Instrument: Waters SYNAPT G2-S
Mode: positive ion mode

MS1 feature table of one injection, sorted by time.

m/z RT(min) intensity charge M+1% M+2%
229.142 3.47 1.3e3 - - -
291.121 3.47 1.2e3 - - -
272.091 3.47 9.1e2 - - -
245.116 3.55 3.1e3 - - -
429.187 3.55 2.2e3 - - -
455.224 3.55 2.2e3 - - -
330.138 3.55 2.1e3 - - -
314.140 3.55 1.3e3 - - -
448.255 3.55 1.2e3 - - -
371.168 3.61 1.5e3 - - -
112.956 3.61 9.2e2 - - -
208.944 3.61 8.0e2 - - -
245.895 3.61 6.7e2 - - -
368.138 3.69 9.0e2 - - -
201.053 3.69 6.3e2 - - -
287.130 3.75 3.5e3 - - -
359.131 3.75 2.5e3 - - -
393.117 3.75 1.9e3 - - -
261.079 3.75 1.7e3 - - -
307.151 3.75 1.5e3 - - -
196.977 3.75 5.1e2 - - -
143.086 3.83 2.8e3 - - -
187.111 3.83 2.7e3 - - -
141.070 3.83 2.5e3 - - -
401.140 3.83 2.2e3 - - -
303.090 3.83 2.0e3 - - -
419.101 3.83 2.0e3 - - -
253.143 3.83 1.7e3 - - -
165.071 3.83 1.6e3 - - -
243.140 3.83 1.3e3 - - -
264.125 3.83 1.1e3 - - -
173.079 3.83 1.0e3 - - -
167.975 3.83 9.4e2 - - -
214.987 3.83 6.9e2 - - -
453.174 3.83 6.3e2 - - -
189.091 3.89 2.9e3 - - -
497.126 3.89 2.8e3 - - -
269.136 3.89 2.6e3 - - -
167.107 3.89 2.5e3 - - -
229.084 3.89 2.3e3 - - -
165.055 3.89 2.0e3 - - -
424.162 3.89 1.8e3 - - -
421.113 3.89 1.5e3 - - -
319.062 3.95 3.4e3 - - -
215.107 3.95 3.2e3 - - -
343.138 3.95 3.2e3 - - -
443.155 3.95 3.1e3 - - -
293.136 3.95 2.8e3 - - -
405.115 3.95 2.2e3 - - -
423.127 3.95 2.0e3 - - -
277.143 3.95 1.5e3 - - -
161.059 3.95 1.4e3 - - -
171.081 3.95 1.0e3 - - -
269.190 3.95 6.0e2 - - -
465.135 4.03 6.2e2 - - -
201.049 4.08 3.4e3 - - -
335.148 4.08 3.3e3 - - -
201.128 4.08 3.2e3 - - -
135.081 4.08 2.7e3 - - -
399.163 4.08 2.5e3 - - -
849.244 4.08 2.1e3 - - -
145.065 4.08 2.1e3 - - -
291.120 4.08 1.9e3 - - -
243.070 4.08 1.7e3 - - -
179.054 4.08 1.7e3 - - -
153.070 4.08 1.6e3 - - -
152.986 4.08 1.3e3 - - -
347.079 4.08 1.2e3 - - -
113.941 4.08 6.0e2 - - -
301.077 4.17 1.5e3 - - -
342.054 4.17 1.1e3 - - -
187.127 4.17 4.5e2 - - -
391.070 4.22 3.4e3 - - -
135.118 4.22 3.3e3 - - -
313.107 4.22 3.1e3 - - -
281.099 4.22 2.8e3 - - -
430.171 4.22 2.6e3 - - -
326.197 4.22 2.4e3 - - -
159.039 4.22 2.1e3 - - -
466.055 4.22 2.1e3 - - -
203.046 4.22 2.0e3 - - -
351.141 4.22 1.9e3 - - -
355.115 4.22 1.8e3 - - -
433.081 4.22 1.8e3 - - -
469.064 4.22 1.7e3 - - -
341.103 4.22 1.7e3 - - -
548.271 4.22 1.6e3 - - -
146.105 4.22 1.6e3 - - -
467.062 4.22 1.5e3 - - -
419.131 4.22 1.5e3 - - -
431.134 4.22 1.4e3 - - -
479.090 4.22 1.3e3 - - -
153.055 4.22 1.2e3 - - -
523.253 4.22 1.0e3 - - -
201.091 4.30 1.7e3 - - -
455.190 4.30 1.0e3 - - -
409.147 4.36 3.1e3 - - -
221.116 4.36 1.2e3 - - -
467.155 4.36 8.2e2 - - -
463.158 4.36 7.9e2 - - -
282.221 4.36 3.4e2 - - -
413.142 4.42 2.1e3 - - -
433.110 4.42 1.9e3 - - -
271.204 4.42 6.3e2 - - -
199.022 4.50 3.5e3 - - -
133.102 4.50 3.1e3 - - -
203.107 4.50 2.8e3 - - -
183.117 4.50 2.5e3 - - -
157.102 4.50 2.3e3 - - -
189.128 4.50 2.1e3 - - -
235.096 4.50 1.8e3 - - -
169.102 4.50 1.7e3 - - -
175.112 4.50 1.7e3 - - -
209.117 4.50 1.3e3 - - -
179.107 4.50 1.3e3 - - -
232.997 4.50 1.0e3 - - -
161.133 4.50 6.3e2 - - -
155.086 4.56 3.1e3 - - -
409.182 4.56 3.0e3 - - -
235.133 4.56 2.7e3 - - -
301.162 4.56 2.3e3 - - -
115.040 4.56 2.2e3 - - -
291.031 4.56 2.0e3 - - -
138.034 4.56 1.4e3 - - -
147.039 4.56 1.4e3 - - -
217.123 4.56 1.3e3 - - -
292.040 4.56 1.3e3 - - -
291.085 4.56 1.1e3 - - -
353.159 4.56 9.7e2 - - -
179.065 4.56 5.8e2 - - -
261.113 4.56 5.2e2 - - -
277.142 4.56 4.1e2 - - -
223.073 4.64 3.1e3 - - -
451.156 4.64 9.7e2 - - -
339.178 4.64 5.6e2 - - -
387.163 4.70 1.1e3 - - -
307.152 4.70 9.6e2 - - -
131.951 4.70 5.5e2 - - -
488.246 4.70 4.3e2 - - -
137.965 4.70 3.3e2 - - -
229.122 4.78 2.4e3 - - -
163.112 4.78 2.1e3 - - -
273.111 4.78 1.9e3 - - -
147.081 4.78 1.2e3 - - -
137.096 4.78 7.8e2 - - -
110.976 4.78 6.1e2 - - -
356.243 4.83 1.5e3 - - -
419.130 4.83 9.8e2 - - -
453.175 4.83 5.8e2 - - -
486.233 4.83 5.3e2 - - -
503.114 4.83 3.8e2 - - -
102.014 4.83 3.1e2 - - -
229.086 4.89 1.9e3 - - -
142.967 4.89 9.5e2 - - -
167.071 4.89 8.4e2 - - -
309.938 4.89 4.6e2 - - -
409.183 4.97 3.0e3 - - -
411.162 4.97 2.4e3 - - -
165.091 4.97 1.8e3 - - -
373.147 4.97 1.3e3 - - -
543.167 4.97 1.2e3 - - -
171.150 4.97 8.0e2 - - -
175.149 4.97 8.0e2 - - -
237.935 4.97 5.4e2 - - -
309.176 4.97 4.9e2 - - -
307.860 4.97 4.2e2 - - -
193.917 4.97 3.5e2 - - -
400.163 4.97 2.8e2 - - -
167.105 4.97 2.6e2 - - -
457.204 5.03 3.3e3 1 20 -
293.137 5.03 3.3e3 - - -
151.075 5.03 2.4e3 - - -
305.186 5.03 2.2e3 1 30 -
223.169 5.03 1.2e3 - - -
208.944 5.03 8.3e2 - - -
250.900 5.03 5.9e2 - - -
220.113 5.03 5.3e2 - - -
299.091 5.03 3.6e2 - - -
367.138 5.03 2.8e2 - - -
251.164 5.11 3.2e3 - - -
523.081 5.11 2.8e3 - - -
385.147 5.11 2.8e3 - - -
199.022 5.11 2.5e3 - - -
443.096 5.11 2.1e3 - - -
289.103 5.11 1.6e3 - - -
180.027 5.11 1.2e3 - - -
117.935 5.11 1.0e3 - - -
285.074 5.11 1.0e3 - - -
130.967 5.11 7.8e2 - - -
214.987 5.11 6.3e2 - - -
265.105 5.11 5.5e2 - - -
196.977 5.11 4.6e2 - - -
117.960 5.11 4.5e2 - - -
245.115 5.17 3.0e3 - - -
177.128 5.17 2.6e3 - - -
443.127 5.17 1.6e3 - - -
181.086 5.17 1.4e3 - - -
345.180 5.17 1.1e3 - - -
236.939 5.17 1.1e3 - - -
245.895 5.17 1.1e3 - - -
449.141 5.17 9.1e2 - - -
167.918 5.17 8.4e2 - - -
427.158 5.17 6.3e2 - - -
124.956 5.17 4.7e2 - - -
193.131 5.17 4.1e2 - - -
195.087 5.17 3.4e2 - - -
195.066 5.24 3.1e3 - - -
190.933 5.24 2.2e3 - - -
268.911 5.24 1.7e3 - - -
151.923 5.24 1.1e3 - - -
471.222 5.24 6.9e2 - - -
181.134 5.24 5.3e2 - - -
168.103 5.24 5.0e2 - - -
156.042 5.24 4.5e2 - - -
263.090 5.24 4.2e2 - - -
253.196 5.30 1.7e3 - - -
141.959 5.30 1.3e3 - - -
209.928 5.30 5.3e2 - - -
214.917 5.30 3.9e2 - - -
207.065 5.30 3.8e2 - - -
343.137 5.30 3.4e2 - - -
108.082 5.30 2.8e2 - - -
113.964 5.36 2.8e3 - - -
191.143 5.36 1.3e3 - - -
287.097 5.36 7.2e2 - - -
114.972 5.36 7.2e2 - - -
192.949 5.36 5.8e2 - - -
149.907 5.36 3.4e2 - - -
451.155 5.36 2.9e2 - - -
309.082 5.36 2.7e2 - - -
235.170 5.44 1.4e3 - - -
159.957 5.44 9.7e2 - - -
223.907 5.44 8.8e2 - - -
217.158 5.44 7.9e2 - - -
149.024 5.44 5.6e2 - - -
184.886 5.44 4.9e2 - - -
116.951 5.44 3.3e2 - - -
223.095 5.50 2.0e3 - - -
407.132 5.50 1.7e3 - - -
125.987 5.50 1.3e3 - - -
218.928 5.50 1.3e3 - - -
158.962 5.50 1.0e3 - - -
145.930 5.50 4.4e2 - - -
210.034 5.50 2.4e2 - - -
403.136 5.57 2.4e3 - - -
133.065 5.57 2.3e3 - - -
317.139 5.57 1.8e3 - - -
363.104 5.57 1.8e3 - - -
213.128 5.57 9.4e2 - - -
316.211 5.57 9.2e2 - - -
287.104 5.57 4.6e2 - - -
161.060 5.57 3.3e2 - - -
425.141 5.63 2.8e3 - - -
473.200 5.63 2.5e3 - - -
401.177 5.63 1.6e3 - - -
253.123 5.63 1.3e3 - - -
271.133 5.63 1.0e3 - - -
217.085 5.63 8.9e2 - - -
199.112 5.71 1.8e3 - - -
327.122 5.71 1.6e3 - - -
126.972 5.71 1.4e3 - - -
227.106 5.71 1.2e3 - - -
219.060 5.71 1.1e3 - - -
410.148 5.71 9.6e2 - - -
341.117 5.71 8.7e2 - - -
101.940 5.71 5.6e2 - - -
431.129 5.71 4.5e2 - - -
271.096 5.71 3.9e2 - - -
341.121 5.77 3.3e3 - - -
345.188 5.77 2.5e3 - - -
393.151 5.77 2.0e3 - - -
486.232 5.77 1.7e3 - - -
195.138 5.77 1.6e3 - - -
241.123 5.77 7.4e2 - - -
125.097 5.83 3.3e3 - - -
247.096 5.83 2.7e3 - - -
311.147 5.83 1.7e3 - - -
373.147 5.83 7.4e2 - - -
501.230 5.91 3.5e3 - - -
293.153 5.91 3.0e3 - - -
149.060 5.91 1.5e3 - - -
211.132 5.91 8.9e2 - - -
335.149 5.91 8.2e2 - - -
152.986 5.91 7.1e2 - - -
440.167 5.97 2.1e3 - - -
236.168 5.97 1.1e3 - - -
214.987 5.97 5.1e2 - - -
201.128 6.05 2.8e3 - - -
363.216 6.05 2.6e3 - - -
229.122 6.05 2.5e3 - - -
163.112 6.05 1.8e3 - - -
191.071 6.05 1.3e3 - - -
411.199 6.11 3.5e3 - - -
219.175 6.11 3.5e3 - - -
435.162 6.11 2.4e3 - - -
427.157 6.11 2.3e3 - - -
533.234 6.11 2.3e3 - - -
217.159 6.11 2.1e3 - - -
433.145 6.11 1.5e3 - - -
217.104 6.11 6.7e2 - - -
385.147 6.19 3.1e3 - - -
121.065 6.19 2.9e3 - - -
142.077 6.19 2.7e3 - - -
169.101 6.19 2.3e3 - - -
253.156 6.19 2.1e3 - - -
153.069 6.19 1.6e3 - - -
335.221 6.19 1.3e3 - - -
223.133 6.19 1.1e3 - - -
187.148 6.25 2.7e3 - - -
233.154 6.25 2.5e3 - - -
221.117 6.25 2.1e3 - - -
107.086 6.25 2.0e3 - - -
478.172 6.25 1.6e3 - - -
251.164 6.25 7.8e2 - - -
133.102 6.31 3.5e3 - - -
293.174 6.31 2.9e3 - - -
205.159 6.31 2.6e3 - - -
155.086 6.31 2.5e3 - - -
165.070 6.31 2.2e3 - - -
273.221 6.31 1.6e3 - - -
152.063 6.31 1.4e3 - - -
379.173 6.31 1.4e3 - - -
239.164 6.31 1.4e3 - - -
213.128 6.31 1.4e3 - - -
181.103 6.31 1.1e3 - - -
414.270 6.31 9.4e2 - - -
167.107 6.39 3.3e3 - - -
491.266 6.39 2.9e3 - - -
233.117 6.39 2.8e3 - - -
237.110 6.39 2.7e3 - - -
283.152 6.39 2.4e3 - - -
171.117 6.39 2.4e3 - - -
395.240 6.39 2.2e3 - - -
499.217 6.39 1.4e3 - - -
335.184 6.39 9.2e2 - - -
301.181 6.39 9.0e2 - - -
259.132 6.39 8.8e2 - - -
179.069 6.39 6.6e2 - - -
305.186 6.45 3.1e3 - - -
467.189 6.45 2.4e3 - - -
217.122 6.45 2.0e3 - - -
249.185 6.45 1.5e3 - - -
223.169 6.53 3.1e3 - - -
151.113 6.53 3.1e3 - - -
473.176 6.53 2.9e3 - - -
399.200 6.53 2.5e3 - - -
130.050 6.53 2.4e3 - - -
397.184 6.53 2.3e3 - - -
375.178 6.53 2.3e3 - - -
323.146 6.53 2.2e3 - - -
273.185 6.53 1.9e3 - - -
334.202 6.53 1.9e3 - - -
349.125 6.53 1.7e3 - - -
479.187 6.53 1.7e3 - - -
333.167 6.53 1.2e3 - - -
229.158 6.53 9.8e2 - - -
179.144 6.53 9.2e2 - - -
323.183 6.59 2.7e3 - - -
391.174 6.59 2.4e3 - - -
249.148 6.59 1.7e3 - - -
137.060 6.59 1.7e3 - - -
247.169 6.59 1.5e3 - - -
315.196 6.59 1.4e3 - - -
215.106 6.59 1.4e3 - - -
241.195 6.59 9.8e2 - - -
135.117 6.67 3.3e3 - - -
425.179 6.67 2.9e3 - - -
219.138 6.67 2.7e3 - - -
553.261 6.67 2.7e3 - - -
331.191 6.67 1.4e3 - - -
531.219 6.67 1.1e3 - - -
141.959 6.67 9.0e2 - - -
423.200 6.67 8.0e2 - - -
204.087 6.73 3.2e3 - - -
109.102 6.73 2.1e3 - - -
263.163 6.73 2.0e3 - - -
551.282 6.73 2.0e3 - - -
175.148 6.73 1.6e3 - - -
428.278 6.73 1.4e3 - - -
339.178 6.73 1.3e3 - - -
481.203 6.79 3.1e3 - - -
319.152 6.79 3.0e3 - - -
235.170 6.79 2.7e3 - - -
275.163 6.79 2.6e3 - - -
483.219 6.79 2.5e3 - - -
221.154 6.79 2.3e3 - - -
279.157 6.79 2.2e3 - - -
465.137 6.79 1.8e3 - - -
193.122 6.79 1.4e3 - - -
373.199 6.79 1.1e3 - - -
539.283 6.79 1.1e3 - - -
267.171 6.87 2.3e3 - - -
261.148 6.87 1.7e3 - - -
353.194 6.87 1.3e3 - - -
363.177 6.87 1.2e3 - - -
351.214 6.87 9.4e2 - - -
409.221 6.93 3.5e3 - - -
257.227 6.93 3.4e3 - - -
501.206 6.93 3.3e3 - - -
391.210 6.93 2.5e3 - - -
